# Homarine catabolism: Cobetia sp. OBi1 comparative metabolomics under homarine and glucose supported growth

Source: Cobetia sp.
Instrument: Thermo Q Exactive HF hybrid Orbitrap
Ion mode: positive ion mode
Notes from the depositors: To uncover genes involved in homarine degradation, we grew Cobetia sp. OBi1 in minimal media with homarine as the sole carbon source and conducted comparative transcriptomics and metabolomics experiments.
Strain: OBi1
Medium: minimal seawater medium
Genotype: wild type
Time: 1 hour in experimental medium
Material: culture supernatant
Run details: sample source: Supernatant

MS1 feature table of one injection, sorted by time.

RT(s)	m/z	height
490	247.167	2.0e4
490	106.066	2.0e4
491	105.045	5.2e4
491	376.118	5.1e4
491	241.060	2.7e4
491	192.139	2.7e4
491	229.073	2.6e4
491	179.990	2.3e4
491	208.181	2.2e4
491	352.260	2.1e4
491	243.207	1.8e4
491	140.057	1.7e4
491	160.023	1.6e4
492	364.236	1.0e5
492	79.125	6.6e4
492	299.155	3.0e4
492	172.097	3.0e4
492	137.071	2.8e4
492	231.077	2.5e4
492	156.955	1.8e4
493	114.055	3.1e4
493	147.077	2.2e4
493	213.107	2.0e4
493	144.081	2.0e4
493	120.081	1.6e4
494	218.103	2.1e4
494	156.102	1.9e4
495	332.186	2.4e4
495	158.081	1.9e4
495	174.186	1.6e4
496	222.113	5.7e4
496	222.951	2.4e4
496	285.201	2.2e4
496	68.050	1.8e4
497	105.045	4.9e4
497	129.077	2.7e4
497	150.103	2.4e4
497	166.087	2.3e4
497	179.064	2.2e4
497	207.124	2.0e4
